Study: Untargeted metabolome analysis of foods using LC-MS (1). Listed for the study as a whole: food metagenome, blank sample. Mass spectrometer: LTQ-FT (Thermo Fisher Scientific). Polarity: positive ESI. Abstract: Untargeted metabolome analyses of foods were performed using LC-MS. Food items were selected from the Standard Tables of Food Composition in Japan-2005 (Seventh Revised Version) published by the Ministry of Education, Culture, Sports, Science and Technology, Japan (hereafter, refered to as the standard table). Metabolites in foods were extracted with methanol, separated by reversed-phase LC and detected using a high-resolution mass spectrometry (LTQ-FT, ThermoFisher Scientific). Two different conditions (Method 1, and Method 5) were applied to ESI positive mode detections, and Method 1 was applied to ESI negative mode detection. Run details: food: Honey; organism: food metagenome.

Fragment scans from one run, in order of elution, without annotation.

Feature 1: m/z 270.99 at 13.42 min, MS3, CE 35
253.126	100
241.141	84
235.176	52
225.098	10
223.274	21
222.667	12
216.987	25
213.061	6
211.031	13
207.095	6
199.133	18
196.916	7
195.113	11
193.054	32
189.158	13
187.144	4
183.106	15
180.838	31
178.933	6
176.996	6
174.786	15
173.003	8
169.041	4
167.043	9
162.954	6
151.196	9
145.029	11
135.106	5
127.101	18
110.966	22
96.832	12

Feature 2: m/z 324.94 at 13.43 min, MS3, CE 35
307.245	5
306.608	6
288.757	100
286.965	7
270.757	49
253.062	24
240.927	21
217.184	11
169.071	6
162.829	10
144.773	27
97.050	17

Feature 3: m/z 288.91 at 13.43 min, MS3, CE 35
267.657	100
253.216	82

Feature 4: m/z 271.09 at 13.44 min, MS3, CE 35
253.080	100
242.879	22
241.109	8
235.092	35
229.377	5
225.249	7
222.649	7
217.107	10
211.155	27
204.715	8
198.981	11
196.984	20
193.095	36
181.120	10
173.081	4
169.210	4
165.246	6
152.829	7
150.805	8
149.022	14
145.044	20
135.122	4
115.179	5
112.986	16
108.890	5
97.033	5

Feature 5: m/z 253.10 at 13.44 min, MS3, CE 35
234.882	28
224.899	49
223.115	26
206.911	69
197.139	16
189.239	89
181.252	22
171.118	82
162.894	30
142.856	22
133.110	37
126.903	100
124.979	33
110.984	62
107.244	15
94.863	24

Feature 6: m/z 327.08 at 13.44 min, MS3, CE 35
290.950	60
261.367	28
165.322	100

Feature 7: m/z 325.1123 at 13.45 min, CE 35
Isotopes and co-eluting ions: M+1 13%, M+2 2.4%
307.104	15
288.816	100
270.942	24
258.856	14
253.013	8
216.968	4
162.867	13
144.948	8
127.008	5

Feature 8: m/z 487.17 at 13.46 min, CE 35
468.416	7
451.199	7
396.327	6
325.110	100
324.378	17
307.110	8
306.149	6
288.802	32
271.128	14
259.055	5
253.125	6

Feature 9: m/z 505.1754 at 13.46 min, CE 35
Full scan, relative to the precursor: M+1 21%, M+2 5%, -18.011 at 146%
494.871	8
488.489	5
487.327	78
486.246	100
483.713	6
469.288	13
468.527	13
460.442	4
459.685	8
439.291	5
415.400	5
414.415	12
360.379	10
342.218	15
325.054	16
324.270	11
307.255	5
295.202	5
253.243	5
235.046	4
164.837	7

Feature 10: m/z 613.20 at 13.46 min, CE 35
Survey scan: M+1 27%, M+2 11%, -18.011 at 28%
596.327	32
595.430	36
594.607	100
581.953	14
577.465	9
576.384	16
569.070	5
552.336	25
525.253	6
524.489	6
522.827	19
518.415	11
517.356	9
508.065	16
504.471	6
493.294	17
482.249	5
451.345	8
450.227	14
449.058	4
433.011	18
432.066	17
414.293	7
398.025	5
380.330	7
379.449	5
360.446	9
288.061	8
271.317	7
206.223	7

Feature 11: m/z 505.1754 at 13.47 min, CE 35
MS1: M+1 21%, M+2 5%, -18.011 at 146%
489.231	100
488.199	61
471.366	14
470.418	7
424.184	4
345.276	5
327.093	5

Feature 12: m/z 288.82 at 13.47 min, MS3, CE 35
271.118	100
252.953	95
240.936	16
227.019	9
224.920	6
223.035	14
214.887	9
211.080	21
206.908	7
203.079	19
201.373	6
193.123	10
188.945	6
182.953	9
178.974	4
162.915	5
155.061	4
153.183	4
150.996	4
147.032	7
144.876	12
140.794	5
127.037	24
122.885	4
117.036	5
108.990	5

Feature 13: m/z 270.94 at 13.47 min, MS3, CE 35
253.122	100
243.116	9
241.142	71
235.154	63
224.903	16
216.963	6
213.143	17
211.050	28
207.116	7
205.137	9
195.114	5
192.999	36
190.990	5
189.178	15
181.056	33
179.214	15
177.122	13
163.225	5
150.919	5
144.997	20
136.825	7
134.968	9
126.982	29
111.024	6
98.740	8
95.167	4
80.905	5

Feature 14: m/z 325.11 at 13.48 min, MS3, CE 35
288.905	100
271.135	28
262.985	23
257.426	9
247.133	8

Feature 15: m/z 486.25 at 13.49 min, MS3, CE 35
469.402	12
468.376	100
459.266	10
450.264	13
444.402	16
440.325	17
432.104	20
426.377	13
424.257	14
399.395	8
360.455	15
343.336	25
325.418	7
324.238	10
306.183	6
288.460	8
287.744	16
276.243	47
258.200	7
240.055	6
228.418	5
208.129	12

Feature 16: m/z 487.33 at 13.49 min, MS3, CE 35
469.162	100
459.498	21
451.185	18
443.556	30
421.285	39
411.280	39
386.289	37
381.182	18
379.205	9
325.493	8
307.451	61
297.230	11
290.258	8
289.056	12
288.229	6
241.224	18
210.964	15
209.175	17
162.757	48

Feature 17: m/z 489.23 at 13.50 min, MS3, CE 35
471.243	67
453.306	10
435.216	6
423.324	23
327.247	100
326.181	45
309.184	20
308.191	8
299.093	6
261.352	4

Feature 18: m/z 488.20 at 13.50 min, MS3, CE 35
470.146	50
441.947	9
422.176	72
346.221	4
327.224	4
326.172	100
308.212	60
280.248	9
180.327	13
164.915	5

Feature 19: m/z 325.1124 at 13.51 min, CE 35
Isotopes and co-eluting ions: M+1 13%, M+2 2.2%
306.942	18
288.925	100
288.281	17
270.998	31
258.877	17
253.013	8
216.928	4
162.853	18
144.904	9
126.998	6

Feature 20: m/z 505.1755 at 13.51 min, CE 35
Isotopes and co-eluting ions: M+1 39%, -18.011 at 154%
487.225	58
486.263	100
472.262	10
470.485	6
469.275	13
468.086	10
343.257	10
342.257	8
325.192	10
324.142	8
306.137	6
276.337	5

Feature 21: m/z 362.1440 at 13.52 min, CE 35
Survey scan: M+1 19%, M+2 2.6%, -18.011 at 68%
354.046	9
344.356	42
343.284	100
335.171	8
334.321	7
333.351	10
326.276	11
320.008	10
319.205	21
316.283	12
315.230	37
313.203	7
305.100	5
301.231	10
300.080	7
298.773	14
278.192	21
271.318	21
268.262	6
260.088	25
251.181	12
249.042	4
241.224	7
231.258	7
225.133	5
214.055	5
203.157	5
199.153	14
182.196	10
181.063	9
180.193	9
165.086	5
147.956	4
135.957	17
122.035	5

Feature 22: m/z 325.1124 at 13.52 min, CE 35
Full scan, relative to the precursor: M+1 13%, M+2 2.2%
308.227	100
298.076	19
289.878	19
280.155	29
272.000	8
194.093	8
182.088	26
165.010	6

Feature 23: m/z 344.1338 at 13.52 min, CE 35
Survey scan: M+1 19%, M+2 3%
326.137	100

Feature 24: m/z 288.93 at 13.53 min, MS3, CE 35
271.060	70
259.113	6
253.078	100
242.858	15
241.088	10
229.098	6
222.919	7
215.185	6
211.087	12
203.177	33
194.550	6
187.135	5
182.941	11
181.037	7
172.863	6
170.987	4
163.140	9
161.115	5
146.946	5
144.981	32
127.012	37
111.122	12
108.992	8

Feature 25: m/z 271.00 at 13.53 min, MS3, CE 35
253.105	90
243.229	15
241.133	100
235.057	55
225.164	6
223.073	21
211.136	21
206.954	10
205.210	7
195.054	8
193.158	26
188.986	29
181.054	50
177.110	21
164.960	7
162.919	8
157.111	8
154.951	4
152.692	13
149.064	6
146.934	9
145.024	25
143.099	5
136.742	4
127.028	76
110.961	7
109.004	8
98.921	11
97.123	6

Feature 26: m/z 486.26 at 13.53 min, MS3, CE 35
468.174	100
450.506	18
432.354	20
414.162	6
403.470	7
399.450	10
397.516	5
394.286	14
378.404	35
376.485	9
344.410	10
330.267	8
306.228	8
276.289	30
275.391	13
274.176	6
260.261	7
243.970	7
216.415	9
215.110	7
186.435	5

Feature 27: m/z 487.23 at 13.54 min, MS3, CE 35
478.498	22
469.324	100
443.004	15
423.431	8
404.397	33
391.449	14
385.298	10
359.443	14
342.455	9
329.642	8
312.403	8
306.962	5
293.293	8
277.166	21
276.289	19
270.948	5
248.387	12
235.122	14

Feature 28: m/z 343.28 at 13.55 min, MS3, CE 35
301.866	88
298.202	19
280.252	16
270.129	44
269.055	32
262.434	70
261.192	16
222.977	100
213.237	30
181.151	29
176.586	12
169.093	42
165.610	24
157.324	59
136.092	30

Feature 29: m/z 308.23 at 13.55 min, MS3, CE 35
290.219	12
263.992	6
262.206	51
260.111	100
243.646	4
242.314	12
232.178	37
226.080	9
214.196	18
202.132	22
198.063	4
194.041	4
191.276	4
185.990	6
184.178	9
174.171	5
143.928	19
142.929	7
106.583	5

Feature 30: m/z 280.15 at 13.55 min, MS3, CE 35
262.246	93
251.799	16
244.114	36
226.183	72
214.145	59
190.011	38
174.146	13
172.503	15
160.087	100
155.971	58
147.993	65
135.997	10
107.008	12

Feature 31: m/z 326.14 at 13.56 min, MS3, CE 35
308.159	100
298.174	22
280.220	27
194.118	7
182.034	24
164.940	7

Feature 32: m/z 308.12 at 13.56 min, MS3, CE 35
289.972	84
280.124	44
278.286	6
262.042	100
260.049	68
244.244	41
232.188	27
208.029	68
202.203	16
165.064	22
161.824	7
144.285	10
135.821	62
96.653	4

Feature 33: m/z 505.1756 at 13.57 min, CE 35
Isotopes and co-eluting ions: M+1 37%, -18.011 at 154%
487.266	47
486.296	100
469.171	4
459.291	4
388.321	10
385.390	12
378.266	9
360.748	9
360.014	5
357.250	4
356.392	6
344.220	5
343.286	9
325.291	13
308.225	5
197.918	4

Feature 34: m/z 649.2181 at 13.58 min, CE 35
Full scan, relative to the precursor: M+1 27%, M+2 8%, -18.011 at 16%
635.877	4
631.429	100
630.491	16
613.382	15
595.528	7
559.482	7
558.781	7
487.237	13
486.361	18
469.934	5
469.207	6
468.294	6
450.152	6
325.027	91
289.027	15
288.130	10
271.116	5
241.174	5

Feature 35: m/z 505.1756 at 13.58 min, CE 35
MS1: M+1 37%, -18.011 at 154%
488.221	100
487.285	13
470.237	7
326.197	10
182.024	92
164.989	12

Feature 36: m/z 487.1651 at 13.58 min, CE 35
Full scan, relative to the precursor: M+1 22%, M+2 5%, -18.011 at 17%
479.260	5
470.364	29
469.241	7
428.413	4
326.019	58
324.942	24
308.201	11
307.165	4
289.926	4
288.958	5
182.079	100
165.016	16
146.968	5

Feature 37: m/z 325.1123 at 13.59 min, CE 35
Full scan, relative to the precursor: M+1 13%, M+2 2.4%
308.115	100
298.292	17
289.865	96
280.201	30
272.020	26
259.710	20
253.821	9
194.091	9
181.943	20
165.053	8
163.905	6
162.868	14
136.035	7
126.956	4

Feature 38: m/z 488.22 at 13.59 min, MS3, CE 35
470.277	33
452.311	8
422.393	9
326.205	100
308.183	22

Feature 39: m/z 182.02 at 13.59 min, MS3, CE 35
165.089	100
136.065	19

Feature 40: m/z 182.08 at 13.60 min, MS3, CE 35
164.976	100
135.974	20
